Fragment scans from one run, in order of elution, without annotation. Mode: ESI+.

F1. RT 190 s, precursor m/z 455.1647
| m/z | I(rel) |
| :--- | :--- |
| 342.0808 | 100 |
| 455.1709 | 38 |
| 422.1673 | 31 |
| 422.2328 | 22 |
| 212.9903 | 22 |
| 409.0948 | 15 |
| 194.0828 | 14 |
| 393.2107 | 14 |
| 245.1271 | 13 |
| 288.1277 | 12 |
| 343.0171 | 12 |
| 320.0931 | 12 |
| 410.1758 | 11 |
| 185.0956 | 11 |
| 437.1538 | 11 |
| 266.0818 | 10 |
| 308.9809 | 10 |
| 341.1806 | 10 |

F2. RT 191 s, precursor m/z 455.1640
| m/z | I(rel) |
| :--- | :--- |
| 455.1633 | 100 |
| 342.0843 | 70 |
| 343.0891 | 30 |
| 329.0116 | 22 |
| 238.0283 | 21 |
| 201.0501 | 20 |
| 409.1600 | 19 |
| 350.1585 | 17 |
| 323.1245 | 17 |
| 422.1731 | 17 |
| 305.1224 | 16 |
| 312.1871 | 16 |
| 421.0948 | 15 |
| 383.2350 | 15 |
| 294.0739 | 14 |
| 283.1091 | 14 |
| 216.0664 | 13 |
| 245.1184 | 13 |

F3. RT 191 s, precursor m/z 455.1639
| m/z | I(rel) |
| :--- | :--- |
| 342.0772 | 100 |
| 455.1641 | 39 |
| 194.0853 | 16 |
| 339.0588 | 16 |
| 437.2285 | 15 |
| 201.1224 | 15 |
| 261.1301 | 15 |
| 227.0705 | 14 |
| 317.0692 | 14 |
| 324.2090 | 14 |
| 357.2266 | 14 |
| 369.2262 | 13 |
| 342.1262 | 13 |
| 343.0840 | 13 |
| 208.9501 | 13 |
| 252.0444 | 13 |
| 355.2198 | 13 |
| 218.0643 | 12 |

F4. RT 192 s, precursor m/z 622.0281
| m/z | I(rel) |
| :--- | :--- |
| 622.0363 | 100 |
| 539.9995 | 25 |
| 340.0632 | 12 |
| 218.0234 | 11 |
| 439.0171 | 11 |
| 395.9733 | 11 |
| 316.6684 | 11 |
| 360.0969 | 10 |
| 239.0663 | 10 |
| 289.9749 | 10 |
| 554.2780 | 10 |
| 225.0889 | 9 |
| 394.9732 | 9 |
| 337.0683 | 9 |
| 383.0966 | 9 |
| 581.3413 | 9 |
| 475.9828 | 9 |
| 601.8528 | 9 |

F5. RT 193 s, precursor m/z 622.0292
| m/z | I(rel) |
| :--- | :--- |
| 622.0269 | 100 |
| 235.1230 | 17 |
| 407.0698 | 17 |
| 540.0024 | 17 |
| 368.4358 | 15 |
| 424.1321 | 14 |
| 352.0181 | 14 |
| 437.6750 | 14 |
| 503.1513 | 13 |
| 454.9295 | 12 |
| 185.0937 | 12 |
| 380.1705 | 12 |
| 245.1068 | 11 |
| 381.0306 | 11 |
| 473.2003 | 11 |
| 405.1204 | 11 |
| 266.1254 | 11 |
| 241.1573 | 11 |

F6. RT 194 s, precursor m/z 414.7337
| m/z | I(rel) |
| :--- | :--- |
| 376.1996 | 100 |
| 309.1550 | 42 |
| 213.1222 | 35 |
| 377.2028 | 30 |
| 261.1396 | 23 |
| 279.1491 | 18 |
| 214.1238 | 17 |
| 182.0371 | 16 |
| 318.1536 | 15 |
| 209.1247 | 14 |
| 291.1910 | 14 |
| 376.3971 | 14 |
| 211.1503 | 13 |
| 220.1083 | 12 |
| 225.0922 | 12 |
| 394.9917 | 12 |
| 247.2385 | 11 |
| 312.9545 | 11 |

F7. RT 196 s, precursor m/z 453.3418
| m/z | I(rel) |
| :--- | :--- |
| 453.3474 | 100 |
| 209.1646 | 60 |
| 210.1632 | 43 |
| 210.1472 | 42 |
| 326.2755 | 27 |
| 436.3314 | 25 |
| 435.3312 | 23 |
| 336.2230 | 21 |
| 201.0510 | 16 |
| 343.3185 | 14 |
| 261.1291 | 14 |
| 238.1162 | 14 |
| 349.6881 | 13 |
| 249.9816 | 13 |
| 415.0110 | 12 |
| 419.1895 | 12 |
| 306.1469 | 12 |
| 183.1624 | 12 |

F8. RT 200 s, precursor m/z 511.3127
| m/z | I(rel) |
| :--- | :--- |
| 213.1234 | 100 |
| 373.1573 | 22 |
| 424.1932 | 20 |
| 304.0881 | 16 |
| 474.9430 | 16 |
| 213.2148 | 14 |
| 214.1303 | 14 |
| 192.1046 | 14 |
| 293.2118 | 14 |
| 509.2376 | 13 |
| 199.0774 | 13 |
| 453.3351 | 13 |
| 256.9200 | 13 |
| 484.9266 | 12 |
| 366.0992 | 12 |
| 433.1018 | 12 |
| 324.9945 | 12 |
| 480.2396 | 11 |

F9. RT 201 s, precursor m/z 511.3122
| m/z | I(rel) |
| :--- | :--- |
| 213.1248 | 100 |
| 271.2007 | 15 |
| 290.0220 | 11 |
| 245.8909 | 10 |
| 331.2130 | 10 |
| 289.1169 | 10 |
| 484.8768 | 9 |
| 290.9208 | 9 |
| 294.8293 | 9 |
| 275.1248 | 9 |
| 337.9579 | 9 |
| 389.9514 | 9 |
| 222.0776 | 9 |
| 350.0727 | 8 |
| 432.1321 | 8 |
| 324.1956 | 8 |
| 347.0281 | 8 |
| 208.0945 | 7 |

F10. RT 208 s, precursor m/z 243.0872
| m/z | I(rel) |
| :--- | :--- |
| 216.0759 | 100 |
| 243.0851 | 59 |
| 198.0678 | 35 |
| 172.0876 | 23 |
| 197.0845 | 12 |
| 215.1130 | 8 |
| 201.0827 | 6 |
| 173.0868 | 4 |
| 216.2501 | 4 |
| 188.9284 | 3 |

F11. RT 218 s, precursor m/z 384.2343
| m/z | I(rel) |
| :--- | :--- |
| 205.1296 | 100 |
| 183.1496 | 31 |
| 184.1470 | 18 |
| 256.2145 | 9 |
| 268.0934 | 9 |
| 359.2444 | 9 |
| 207.1262 | 7 |
| 365.0053 | 7 |
| 335.1877 | 7 |
| 349.0686 | 7 |
| 282.1914 | 7 |
| 223.1625 | 7 |
| 326.6506 | 7 |
| 185.1612 | 6 |
| 216.0576 | 6 |
| 289.9644 | 6 |
| 288.1183 | 6 |
| 319.0842 | 6 |

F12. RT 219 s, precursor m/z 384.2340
| m/z | I(rel) |
| :--- | :--- |
| 205.1311 | 100 |
| 183.1511 | 36 |
| 178.1180 | 14 |
| 257.1869 | 13 |
| 301.1911 | 12 |
| 222.9934 | 10 |
| 288.1641 | 9 |
| 349.2300 | 8 |
| 223.0148 | 8 |
| 303.0895 | 7 |
| 345.0170 | 7 |
| 257.0044 | 7 |
| 257.1107 | 7 |
| 229.1603 | 7 |
| 200.1226 | 7 |
| 181.0557 | 6 |
| 213.1233 | 6 |
| 347.1493 | 6 |

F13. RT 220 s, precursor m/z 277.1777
| m/z | I(rel) |
| :--- | :--- |
| 277.1805 | 100 |
| 178.0527 | 18 |
| 234.1095 | 11 |
| 237.0448 | 9 |
| 220.8654 | 7 |
| 173.0707 | 7 |
| 258.0253 | 6 |

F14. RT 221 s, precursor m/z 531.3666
| m/z | I(rel) |
| :--- | :--- |
| 277.1761 | 100 |
| 279.1776 | 23 |
| 219.0679 | 14 |
| 215.0726 | 12 |
| 458.3146 | 12 |
| 451.1416 | 12 |
| 458.8922 | 12 |
| 408.1985 | 11 |
| 406.1908 | 10 |
| 434.1890 | 10 |
| 495.6732 | 10 |
| 278.1804 | 10 |
| 297.1050 | 10 |
| 421.1916 | 10 |
| 272.0149 | 10 |
| 243.1268 | 9 |
| 316.1056 | 9 |
| 323.1700 | 9 |

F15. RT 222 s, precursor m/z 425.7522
| m/z | I(rel) |
| :--- | :--- |
| 403.2155 | 100 |
| 262.1228 | 63 |
| 404.7212 | 62 |
| 366.1216 | 58 |
| 246.1025 | 56 |
| 402.1471 | 50 |
| 279.1409 | 49 |
| 174.0753 | 47 |
| 203.0810 | 44 |
| 236.9258 | 43 |
| 265.0888 | 43 |
| 367.1700 | 41 |
| 253.0696 | 38 |
| 284.1380 | 38 |
| 298.0996 | 38 |
| 259.1120 | 37 |
| 208.0898 | 34 |
| 349.1114 | 34 |

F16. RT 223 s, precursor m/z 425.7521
| m/z | I(rel) |
| :--- | :--- |
| 192.1569 | 100 |
| 285.9004 | 98 |
| 417.1112 | 93 |
| 403.2015 | 92 |
| 384.0075 | 89 |
| 246.8677 | 88 |
| 199.0873 | 82 |
| 355.7969 | 81 |
| 223.1376 | 78 |
| 336.0261 | 75 |
| 287.9592 | 74 |
| 384.7332 | 73 |
| 216.9823 | 72 |
| 328.9530 | 72 |
| 275.0973 | 72 |
| 352.1415 | 71 |
| 306.1498 | 69 |
| 278.1734 | 68 |

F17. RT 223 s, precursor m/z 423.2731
| m/z | I(rel) |
| :--- | :--- |
| 192.1040 | 100 |
| 365.1012 | 80 |
| 259.1704 | 77 |
| 262.0987 | 73 |
| 199.0943 | 60 |
| 336.2095 | 59 |
| 270.8684 | 57 |
| 279.1156 | 57 |
| 373.1957 | 52 |
| 363.0285 | 50 |
| 416.2718 | 47 |
| 234.1128 | 46 |
| 277.9598 | 45 |
| 345.9538 | 45 |
| 177.1119 | 44 |
| 332.2167 | 40 |
| 365.1567 | 38 |
| 335.1061 | 36 |

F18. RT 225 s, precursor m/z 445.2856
| m/z | I(rel) |
| :--- | :--- |
| 337.1645 | 100 |
| 243.1501 | 94 |
| 221.1445 | 76 |
| 354.0915 | 68 |
| 409.1107 | 68 |
| 420.2472 | 68 |
| 172.0991 | 65 |
| 425.2187 | 65 |
| 232.1085 | 64 |
| 188.0760 | 59 |
| 313.1908 | 56 |
| 186.1396 | 55 |
| 303.1699 | 52 |
| 363.7811 | 52 |
| 229.0895 | 51 |
| 293.1549 | 51 |
| 192.1009 | 51 |
| 439.7341 | 50 |

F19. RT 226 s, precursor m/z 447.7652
| m/z | I(rel) |
| :--- | :--- |
| 306.1514 | 100 |
| 213.1234 | 93 |
| 287.1021 | 90 |
| 273.1395 | 89 |
| 266.1606 | 82 |
| 332.1740 | 81 |
| 212.1297 | 69 |
| 347.1610 | 63 |
| 359.9463 | 63 |
| 381.2065 | 61 |
| 393.2092 | 61 |
| 319.0966 | 59 |
| 301.0102 | 58 |
| 375.2248 | 58 |
| 389.9694 | 58 |
| 218.0430 | 56 |
| 243.1127 | 56 |
| 308.0946 | 56 |

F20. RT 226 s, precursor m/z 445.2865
| m/z | I(rel) |
| :--- | :--- |
| 268.1029 | 100 |
| 437.2225 | 98 |
| 306.1519 | 93 |
| 188.1441 | 84 |
| 302.9191 | 84 |
| 269.0005 | 75 |
| 303.1151 | 73 |
| 312.0562 | 71 |
| 201.1616 | 68 |
| 294.0360 | 68 |
| 315.0912 | 66 |
| 374.1185 | 64 |
| 338.2018 | 63 |
| 234.1231 | 60 |
| 305.9859 | 60 |
| 339.2083 | 59 |
| 391.2122 | 58 |
| 321.1234 | 55 |

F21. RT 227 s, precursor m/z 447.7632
| m/z | I(rel) |
| :--- | :--- |
| 288.0422 | 100 |
| 385.0658 | 85 |
| 369.1905 | 82 |
| 278.7592 | 77 |
| 216.0851 | 76 |
| 373.1141 | 76 |
| 330.0603 | 70 |
| 269.1033 | 70 |
| 309.1305 | 66 |
| 445.2737 | 65 |
| 185.0157 | 63 |
| 243.0670 | 63 |
| 217.1568 | 63 |
| 320.0917 | 62 |
| 229.1464 | 61 |
| 340.0895 | 60 |
| 337.0987 | 59 |
| 330.6891 | 59 |

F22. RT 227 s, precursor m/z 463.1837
| m/z | I(rel) |
| :--- | :--- |
| 313.1379 | 100 |
| 328.2088 | 85 |
| 369.2275 | 79 |
| 185.0931 | 76 |
| 360.9779 | 73 |
| 244.9669 | 68 |
| 357.1732 | 68 |
| 255.0256 | 66 |
| 265.1533 | 62 |
| 299.0919 | 62 |
| 225.0896 | 60 |
| 267.1326 | 60 |
| 202.0865 | 57 |
| 291.9588 | 54 |
| 347.1802 | 53 |
| 397.1073 | 53 |
| 437.2273 | 53 |
| 406.8105 | 53 |

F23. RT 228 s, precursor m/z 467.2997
| m/z | I(rel) |
| :--- | :--- |
| 371.2395 | 100 |
| 239.0573 | 97 |
| 329.8775 | 97 |
| 345.1491 | 93 |
| 206.0475 | 86 |
| 334.1642 | 82 |
| 391.0396 | 78 |
| 306.1480 | 77 |
| 223.1015 | 75 |
| 403.0959 | 72 |
| 447.1601 | 69 |
| 433.2375 | 67 |
| 465.2144 | 67 |
| 195.0892 | 66 |
| 237.0333 | 65 |
| 418.2051 | 65 |
| 396.2278 | 60 |
| 415.1283 | 60 |

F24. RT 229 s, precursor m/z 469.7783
| m/z | I(rel) |
| :--- | :--- |
| 313.9905 | 100 |
| 388.7575 | 99 |
| 245.1201 | 94 |
| 437.1150 | 84 |
| 365.1367 | 83 |
| 434.0930 | 81 |
| 447.7358 | 79 |
| 467.2879 | 79 |
| 189.1236 | 78 |
| 281.1337 | 76 |
| 263.0011 | 75 |
| 175.0947 | 71 |
| 406.7001 | 68 |
| 426.6856 | 68 |
| 408.1693 | 67 |
| 356.8463 | 64 |
| 403.0466 | 63 |
| 207.1169 | 62 |

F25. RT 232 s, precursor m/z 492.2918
| m/z | I(rel) |
| :--- | :--- |
| 178.0528 | 100 |
| 368.0364 | 86 |
| 419.2273 | 85 |
| 339.1011 | 80 |
| 448.8557 | 80 |
| 375.2082 | 79 |
| 283.1690 | 78 |
| 222.1395 | 75 |
| 344.1307 | 74 |
| 351.1233 | 72 |
| 193.1225 | 71 |
| 332.0918 | 71 |
| 287.1482 | 69 |
| 306.1516 | 68 |
| 415.0864 | 67 |
| 474.3040 | 67 |
| 250.1037 | 65 |
| 460.6595 | 65 |

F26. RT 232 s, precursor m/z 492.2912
| m/z | I(rel) |
| :--- | :--- |
| 166.1175 | 100 |
| 249.1796 | 96 |
| 481.2649 | 88 |
| 276.0552 | 87 |
| 297.1186 | 72 |
| 307.0437 | 71 |
| 290.2287 | 69 |
| 285.1837 | 68 |
| 313.1934 | 67 |
| 434.2580 | 62 |
| 469.7283 | 61 |
| 377.2487 | 58 |
| 250.1304 | 57 |
| 251.1465 | 56 |
| 331.0909 | 55 |
| 337.1721 | 55 |
| 310.9582 | 52 |
| 458.4247 | 51 |

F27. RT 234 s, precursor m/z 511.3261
| m/z | I(rel) |
| :--- | :--- |
| 511.3261 | 100 |
| 472.2624 | 99 |
| 427.0410 | 94 |
| 283.1427 | 89 |
| 393.1684 | 82 |
| 332.1699 | 80 |
| 265.1633 | 78 |
| 496.7706 | 78 |
| 261.0635 | 77 |
| 344.0371 | 77 |
| 327.2127 | 72 |
| 400.4835 | 72 |
| 175.0989 | 71 |
| 312.9611 | 66 |
| 395.4829 | 64 |
| 438.8431 | 64 |
| 387.0708 | 62 |
| 225.0072 | 61 |

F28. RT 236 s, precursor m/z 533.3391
| m/z | I(rel) |
| :--- | :--- |
| 221.1388 | 100 |
| 283.1747 | 77 |
| 177.1085 | 74 |
| 217.0727 | 73 |
| 259.1233 | 73 |
| 311.1464 | 72 |
| 442.5017 | 70 |
| 192.1038 | 66 |
| 356.9332 | 62 |
| 365.0500 | 61 |
| 226.1306 | 58 |
| 491.2099 | 56 |
| 515.3037 | 56 |
| 436.1892 | 55 |
| 417.1162 | 54 |
| 405.1397 | 52 |
| 451.4865 | 52 |
| 526.9580 | 52 |

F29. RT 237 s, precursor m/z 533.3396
| m/z | I(rel) |
| :--- | :--- |
| 531.3098 | 100 |
| 221.1445 | 82 |
| 470.1703 | 79 |
| 469.1348 | 74 |
| 531.2247 | 72 |
| 490.1969 | 71 |
| 406.9377 | 64 |
| 177.1118 | 64 |
| 398.1905 | 63 |
| 222.1511 | 61 |
| 479.2527 | 61 |
| 170.8649 | 60 |
| 187.1030 | 59 |
| 477.0636 | 59 |
| 338.8428 | 56 |
| 433.0455 | 56 |
| 271.1268 | 55 |
| 419.2313 | 55 |

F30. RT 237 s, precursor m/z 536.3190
| m/z | I(rel) |
| :--- | :--- |
| 427.1424 | 100 |
| 309.0079 | 99 |
| 284.1372 | 91 |
| 436.2328 | 91 |
| 341.1988 | 86 |
| 384.2486 | 86 |
| 393.2483 | 84 |
| 468.1633 | 84 |
| 243.1163 | 82 |
| 341.1816 | 80 |
| 328.2040 | 78 |
| 534.2285 | 77 |
| 493.2850 | 74 |
| 481.2149 | 73 |
| 387.1148 | 71 |
| 482.3538 | 69 |
| 209.0827 | 67 |
| 212.1318 | 66 |

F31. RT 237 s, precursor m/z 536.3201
| m/z | I(rel) |
| :--- | :--- |
| 395.1461 | 100 |
| 425.6615 | 89 |
| 431.4551 | 86 |
| 354.9588 | 83 |
| 305.1607 | 80 |
| 221.1380 | 77 |
| 362.2153 | 74 |
| 249.1556 | 69 |
| 363.1786 | 68 |
| 351.1483 | 67 |
| 456.1297 | 67 |
| 328.1664 | 65 |
| 432.4709 | 65 |
| 351.0944 | 64 |
| 363.0848 | 64 |
| 497.2245 | 63 |
| 331.1728 | 62 |
| 315.1045 | 59 |

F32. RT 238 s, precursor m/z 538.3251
| m/z | I(rel) |
| :--- | :--- |
| 361.8773 | 100 |
| 352.6608 | 98 |
| 535.7943 | 90 |
| 518.1799 | 89 |
| 190.9121 | 81 |
| 523.2715 | 78 |
| 454.2568 | 76 |
| 320.1495 | 74 |
| 222.9989 | 69 |
| 338.1406 | 68 |
| 232.1370 | 66 |
| 368.1426 | 65 |
| 359.1322 | 64 |
| 369.1397 | 64 |
| 398.9374 | 62 |
| 282.0575 | 58 |
| 496.3261 | 55 |
| 226.0497 | 53 |

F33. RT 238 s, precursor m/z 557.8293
| m/z | I(rel) |
| :--- | :--- |
| 407.4773 | 100 |
| 234.1127 | 86 |
| 351.0261 | 86 |
| 524.2718 | 79 |
| 526.2422 | 79 |
| 284.9468 | 76 |
| 331.1679 | 74 |
| 478.4973 | 72 |
| 465.9518 | 66 |
| 220.0585 | 65 |
| 361.2651 | 61 |
| 350.1356 | 60 |
| 179.1164 | 59 |
| 477.2108 | 59 |
| 271.1991 | 59 |
| 392.1940 | 59 |
| 201.1171 | 57 |
| 421.0258 | 56 |

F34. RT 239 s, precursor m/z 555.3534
| m/z | I(rel) |
| :--- | :--- |
| 177.1089 | 100 |
| 479.2562 | 67 |
| 417.7242 | 35 |
| 518.2173 | 33 |
| 375.7968 | 32 |
| 239.1569 | 30 |
| 417.0577 | 28 |
| 311.2071 | 28 |
| 263.0629 | 27 |
| 366.0449 | 26 |
| 511.2030 | 25 |
| 421.0517 | 24 |
| 387.9684 | 24 |
| 328.0832 | 23 |
| 344.9514 | 23 |
| 337.2192 | 22 |
| 340.9348 | 22 |
| 383.1009 | 22 |

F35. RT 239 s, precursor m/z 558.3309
| m/z | I(rel) |
| :--- | :--- |
| 435.2165 | 100 |
| 354.0828 | 82 |
| 363.1593 | 77 |
| 283.1768 | 77 |
| 391.1938 | 73 |
| 289.1190 | 72 |
| 206.9974 | 66 |
| 327.9899 | 63 |
| 354.1583 | 63 |
| 393.1015 | 61 |
| 474.2886 | 59 |
| 199.0910 | 58 |
| 443.1733 | 57 |
| 461.0743 | 54 |
| 213.1253 | 53 |
| 401.9629 | 53 |
| 556.3043 | 53 |
| 372.7945 | 52 |

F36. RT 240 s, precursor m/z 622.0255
| m/z | I(rel) |
| :--- | :--- |
| 622.0269 | 100 |
| 540.0087 | 21 |
| 477.9918 | 17 |
| 416.9584 | 15 |
| 466.0985 | 11 |
| 217.0866 | 11 |
| 251.0616 | 11 |
| 174.0637 | 10 |
| 541.6891 | 10 |
| 426.8893 | 10 |
| 472.2222 | 10 |
| 267.9449 | 9 |
| 396.0549 | 9 |
| 262.1133 | 9 |
| 563.9276 | 9 |
| 493.1214 | 9 |
| 528.6154 | 9 |
| 548.8022 | 9 |

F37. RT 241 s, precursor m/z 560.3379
| m/z | I(rel) |
| :--- | :--- |
| 337.1079 | 100 |
| 378.0666 | 97 |
| 538.3836 | 90 |
| 349.1003 | 85 |
| 392.1203 | 85 |
| 455.3347 | 84 |
| 396.9486 | 83 |
| 187.1432 | 81 |
| 205.0407 | 80 |
| 318.1486 | 78 |
| 142.0538 | 77 |
| 318.9348 | 75 |
| 303.1214 | 74 |
| 281.1182 | 74 |
| 238.9243 | 73 |
| 210.1023 | 72 |
| 514.2064 | 71 |
| 265.0906 | 70 |

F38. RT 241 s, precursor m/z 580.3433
| m/z | I(rel) |
| :--- | :--- |
| 438.2346 | 100 |
| 210.1106 | 96 |
| 305.0350 | 90 |
| 466.1645 | 86 |
| 544.4474 | 83 |
| 538.9753 | 82 |
| 543.2867 | 79 |
| 308.1700 | 77 |
| 285.1824 | 73 |
| 177.1096 | 70 |
| 199.1207 | 68 |
| 411.1449 | 66 |
| 538.1601 | 64 |
| 370.9051 | 63 |
| 433.4832 | 63 |
| 352.8930 | 62 |
| 221.1416 | 61 |
| 458.0930 | 61 |

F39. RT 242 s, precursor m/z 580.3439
| m/z | I(rel) |
| :--- | :--- |
| 334.9098 | 100 |
| 494.5022 | 98 |
| 221.1382 | 88 |
| 329.2021 | 83 |
| 471.8394 | 82 |
| 325.9576 | 82 |
| 526.2767 | 80 |
| 524.3709 | 78 |
| 229.0363 | 70 |
| 435.9980 | 69 |
| 439.0157 | 69 |
| 465.2497 | 69 |
| 354.0831 | 67 |
| 352.1352 | 66 |
| 551.2997 | 65 |
| 390.9174 | 62 |
| 406.8488 | 62 |
| 567.3057 | 62 |

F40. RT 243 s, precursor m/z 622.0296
| m/z | I(rel) |
| :--- | :--- |
| 622.0251 | 100 |
| 203.1062 | 18 |
| 618.9029 | 14 |
| 390.4737 | 12 |
| 275.0090 | 11 |
| 430.8938 | 11 |
| 211.0723 | 11 |
| 297.1088 | 11 |
| 196.0985 | 10 |
| 431.0255 | 10 |
| 449.1099 | 10 |
| 514.0529 | 10 |
| 192.0405 | 10 |
| 268.9305 | 10 |
| 315.1705 | 10 |
| 592.2785 | 9 |
| 386.4193 | 9 |
| 574.2271 | 9 |

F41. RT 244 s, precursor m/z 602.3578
| m/z | I(rel) |
| :--- | :--- |
| 177.1125 | 100 |
| 221.1394 | 89 |
| 509.2498 | 82 |
| 416.1241 | 80 |
| 423.1697 | 73 |
| 261.1216 | 72 |
| 508.5819 | 68 |
| 263.1411 | 68 |
| 392.8694 | 66 |
| 210.1154 | 65 |
| 222.1426 | 61 |
| 462.0212 | 59 |
| 549.3174 | 59 |
| 433.0805 | 59 |
| 484.0551 | 58 |
| 188.1049 | 57 |
| 526.2801 | 56 |
| 548.2151 | 55 |

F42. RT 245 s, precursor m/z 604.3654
| m/z | I(rel) |
| :--- | :--- |
| 601.8334 | 100 |
| 181.0960 | 68 |
| 275.0488 | 65 |
| 425.1555 | 63 |
| 243.1538 | 61 |
| 510.0413 | 58 |
| 407.1803 | 58 |
| 463.6976 | 58 |
| 501.1129 | 58 |
| 385.9460 | 56 |
| 389.9481 | 55 |
| 453.8900 | 55 |
| 314.8289 | 54 |
| 462.7278 | 53 |
| 370.8569 | 52 |
| 421.1201 | 52 |
| 476.9417 | 51 |
| 177.1308 | 50 |

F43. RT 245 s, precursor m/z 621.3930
| m/z | I(rel) |
| :--- | :--- |
| 188.1022 | 100 |
| 265.1627 | 91 |
| 221.1405 | 80 |
| 371.1731 | 64 |
| 215.0256 | 60 |
| 529.9769 | 59 |
| 430.1724 | 56 |
| 619.3646 | 56 |
| 475.1522 | 56 |
| 339.1877 | 54 |
| 568.2829 | 53 |
| 177.1253 | 51 |
| 199.1202 | 50 |
| 419.0176 | 50 |
| 427.0314 | 48 |
| 299.1898 | 47 |
| 421.1654 | 47 |
| 326.0830 | 46 |

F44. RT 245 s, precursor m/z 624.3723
| m/z | I(rel) |
| :--- | :--- |
| 622.0284 | 100 |
| 388.4624 | 17 |
| 309.1936 | 15 |
| 551.2947 | 14 |
| 419.0762 | 14 |
| 223.1643 | 12 |
| 232.0630 | 12 |
| 491.1848 | 11 |
| 545.0386 | 11 |
| 595.3311 | 11 |
| 601.3123 | 11 |
| 593.2598 | 11 |
| 523.1198 | 11 |
| 461.9332 | 10 |
| 523.1561 | 10 |
| 432.9673 | 10 |
| 211.1040 | 9 |
| 477.9857 | 9 |

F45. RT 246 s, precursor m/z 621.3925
| m/z | I(rel) |
| :--- | :--- |
| 341.2536 | 100 |
| 509.1539 | 84 |
| 525.2822 | 82 |
| 467.0966 | 78 |
| 454.9379 | 76 |
| 619.3640 | 75 |
| 495.0887 | 74 |
| 239.1766 | 72 |
| 355.1559 | 71 |
| 352.0686 | 69 |
| 296.8979 | 67 |
| 305.1528 | 67 |
| 377.2379 | 67 |
| 435.1427 | 66 |
| 435.2154 | 65 |
| 474.0258 | 64 |
| 395.1672 | 62 |
| 224.1018 | 59 |

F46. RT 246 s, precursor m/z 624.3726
| m/z | I(rel) |
| :--- | :--- |
| 622.0253 | 100 |
| 221.1402 | 20 |
| 506.3077 | 19 |
| 473.0013 | 19 |
| 508.2705 | 18 |
| 452.2300 | 17 |
| 540.9994 | 16 |
| 179.1275 | 16 |
| 500.1194 | 16 |
| 481.2426 | 16 |
| 509.9271 | 16 |
| 542.3206 | 15 |
| 421.2325 | 14 |
| 476.4636 | 14 |
| 281.1769 | 14 |
| 440.0778 | 12 |
| 478.0091 | 11 |
| 356.1831 | 11 |

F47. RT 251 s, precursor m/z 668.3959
| m/z | I(rel) |
| :--- | :--- |
| 166.0884 | 100 |
| 473.5685 | 83 |
| 476.0854 | 79 |
| 259.1543 | 58 |
| 227.0174 | 56 |
| 542.5300 | 53 |
| 223.1593 | 48 |
| 392.0212 | 48 |
| 458.7873 | 48 |
| 456.8996 | 47 |
| 221.0704 | 46 |
| 497.0520 | 46 |
| 504.1729 | 46 |
| 615.9612 | 46 |
| 192.9535 | 45 |
| 463.6504 | 45 |
| 416.1241 | 45 |
| 501.0957 | 45 |

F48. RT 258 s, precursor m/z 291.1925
| m/z | I(rel) |
| :--- | :--- |
| 291.1921 | 100 |
| 202.1097 | 16 |
| 219.0162 | 15 |
| 201.9614 | 14 |
| 247.0247 | 14 |
| 188.0836 | 13 |
| 241.1637 | 13 |
| 289.1355 | 12 |
| 166.8826 | 11 |
| 203.0323 | 11 |
| 243.0912 | 10 |
| 258.0685 | 10 |
| 180.0630 | 9 |
| 240.9794 | 9 |
| 228.9469 | 8 |
| 250.9927 | 4 |

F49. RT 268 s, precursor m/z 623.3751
| m/z | I(rel) |
| :--- | :--- |
| 265.1655 | 100 |
| 475.0015 | 98 |
| 314.6715 | 95 |
| 475.8584 | 86 |
| 327.1934 | 85 |
| 589.7448 | 75 |
| 549.9335 | 74 |
| 460.2635 | 70 |
| 533.6060 | 68 |
| 240.1678 | 64 |
| 502.8185 | 62 |
| 351.0720 | 62 |
| 531.1066 | 61 |
| 429.0591 | 60 |
| 238.1673 | 59 |
| 485.0033 | 59 |
| 543.1587 | 55 |
| 587.1758 | 55 |

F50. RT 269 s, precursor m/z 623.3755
| m/z | I(rel) |
| :--- | :--- |
| 265.1585 | 100 |
| 493.7606 | 71 |
| 621.6848 | 68 |
| 222.0218 | 67 |
| 522.2085 | 66 |
| 314.1729 | 65 |
| 379.2110 | 58 |
| 177.1177 | 58 |
| 327.0619 | 58 |
| 281.2481 | 56 |
| 223.1397 | 56 |
| 166.0849 | 54 |
| 462.8846 | 54 |
| 517.2525 | 53 |
| 457.6601 | 49 |
| 471.2918 | 48 |
| 608.1818 | 47 |
| 621.4112 | 47 |

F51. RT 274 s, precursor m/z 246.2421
| m/z | I(rel) |
| :--- | :--- |
| 228.2303 | 100 |
| 172.0864 | 60 |
| 229.2472 | 39 |
| 209.1545 | 31 |

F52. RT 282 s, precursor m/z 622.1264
| m/z | I(rel) |
| :--- | :--- |
| 177.1171 | 100 |
| 178.1207 | 82 |
| 221.1507 | 79 |
| 174.0716 | 77 |
| 520.4424 | 77 |
| 210.1194 | 75 |
| 169.1080 | 74 |
| 289.1700 | 73 |
| 179.0265 | 70 |
| 212.1347 | 66 |
| 363.0836 | 66 |
| 349.1803 | 65 |
| 601.3409 | 64 |
| 409.9250 | 62 |
| 529.2899 | 61 |
| 282.0724 | 61 |
| 463.2603 | 60 |
| 431.0787 | 60 |

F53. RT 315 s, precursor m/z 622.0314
| m/z | I(rel) |
| :--- | :--- |
| 622.0286 | 100 |
| 177.1150 | 14 |
| 463.2327 | 13 |
| 332.9774 | 11 |
| 458.0131 | 10 |
| 489.7929 | 10 |
| 313.0189 | 10 |
| 616.3466 | 9 |
| 441.0777 | 9 |
| 393.0397 | 8 |
| 443.0045 | 8 |
| 541.0288 | 8 |
| 266.8961 | 8 |
| 618.9908 | 8 |
| 501.2420 | 7 |
| 585.2996 | 7 |
| 209.1253 | 7 |
| 464.6509 | 7 |

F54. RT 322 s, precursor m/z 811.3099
| m/z | I(rel) |
| :--- | :--- |
| 425.1392 | 100 |
| 426.1442 | 27 |
| 427.1461 | 19 |
| 809.5026 | 17 |
| 409.1563 | 16 |
| 493.9689 | 16 |
| 453.6603 | 14 |
| 615.6697 | 14 |
| 458.2370 | 14 |
| 504.4744 | 13 |
| 755.0410 | 13 |
| 615.0422 | 13 |
| 658.0893 | 12 |
| 592.9760 | 11 |
| 561.4979 | 11 |
| 638.2423 | 11 |
| 706.9744 | 10 |
| 783.8344 | 10 |

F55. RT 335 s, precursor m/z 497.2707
| m/z | I(rel) |
| :--- | :--- |
| 497.2724 | 100 |
| 495.2698 | 46 |
| 172.0639 | 16 |
| 261.1889 | 16 |
| 314.8869 | 15 |
| 239.0961 | 14 |
| 480.2440 | 14 |
| 297.0792 | 13 |
| 466.0998 | 13 |
| 314.9381 | 12 |
| 265.0464 | 12 |
| 321.8204 | 12 |
| 316.2368 | 11 |
| 195.1099 | 11 |
| 217.0098 | 11 |
| 217.1635 | 9 |
| 309.0045 | 9 |
| 411.0070 | 9 |

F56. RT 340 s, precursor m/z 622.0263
| m/z | I(rel) |
| :--- | :--- |
| 622.0244 | 100 |
| 335.2159 | 29 |
| 401.2420 | 25 |
| 489.9912 | 20 |
| 339.9467 | 17 |
| 255.1582 | 16 |
| 507.2395 | 16 |
| 470.1060 | 16 |
| 366.7431 | 16 |
| 582.7469 | 16 |
| 245.1563 | 15 |
| 290.2063 | 15 |
| 275.2003 | 15 |
| 505.2019 | 14 |
| 557.0289 | 13 |
| 350.1824 | 13 |
| 502.2184 | 13 |
| 607.3146 | 13 |

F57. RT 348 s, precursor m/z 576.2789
| m/z | I(rel) |
| :--- | :--- |
| 516.2507 | 100 |
| 456.2405 | 59 |
| 517.2655 | 42 |
| 336.1932 | 29 |
| 518.2529 | 22 |
| 396.2148 | 20 |
| 576.2875 | 19 |
| 234.1158 | 18 |
| 341.6903 | 18 |
| 468.2704 | 18 |
| 272.1978 | 17 |
| 539.3420 | 17 |
| 539.2773 | 17 |
| 445.1405 | 16 |
| 473.9929 | 16 |
| 337.1023 | 16 |
| 261.2330 | 15 |
| 489.1673 | 15 |

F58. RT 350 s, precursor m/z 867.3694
| m/z | I(rel) |
| :--- | :--- |
| 453.1653 | 100 |
| 454.1696 | 31 |
| 455.1811 | 14 |
| 438.1919 | 7 |
| 455.2137 | 6 |
| 437.1936 | 5 |
| 184.0762 | 5 |
| 700.8724 | 5 |
| 394.3164 | 4 |
| 730.8848 | 4 |
| 593.0533 | 4 |
| 221.0147 | 4 |
| 690.1320 | 4 |
| 218.8587 | 4 |
| 527.9271 | 4 |
| 692.9010 | 4 |
| 837.3432 | 4 |
| 370.0607 | 4 |

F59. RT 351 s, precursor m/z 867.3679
| m/z | I(rel) |
| :--- | :--- |
| 453.1638 | 100 |
| 454.1660 | 55 |
| 589.1266 | 20 |
| 467.2286 | 20 |
| 437.2105 | 20 |
| 455.1678 | 20 |
| 621.2918 | 18 |
| 828.8082 | 18 |
| 438.2046 | 18 |
| 451.2603 | 17 |
| 750.3002 | 16 |
| 736.8926 | 15 |
| 509.0393 | 15 |
| 482.2682 | 15 |
| 668.9744 | 15 |
| 864.6118 | 14 |
| 438.7495 | 14 |
| 499.2915 | 14 |

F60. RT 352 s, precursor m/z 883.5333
| m/z | I(rel) |
| :--- | :--- |
| 437.1922 | 100 |
| 438.2143 | 21 |
| 255.1286 | 11 |
| 493.2580 | 10 |
| 748.1990 | 9 |
| 380.0038 | 9 |
| 244.9509 | 9 |
| 561.3533 | 8 |
| 355.1819 | 8 |
| 581.9879 | 8 |
| 689.1766 | 8 |
| 608.9445 | 8 |
| 592.1683 | 8 |
| 274.0601 | 8 |
| 767.0574 | 8 |
| 347.1611 | 7 |
| 283.1349 | 7 |
| 624.1372 | 7 |

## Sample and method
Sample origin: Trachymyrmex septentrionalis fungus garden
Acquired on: maXis
Study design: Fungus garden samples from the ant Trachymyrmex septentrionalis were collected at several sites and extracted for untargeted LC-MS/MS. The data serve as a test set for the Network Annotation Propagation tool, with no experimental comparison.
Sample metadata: extract: dichloromethane/methanol; method: C18 reversed phase, ESI, maXis Q-TOF; material: fungus garden
Study: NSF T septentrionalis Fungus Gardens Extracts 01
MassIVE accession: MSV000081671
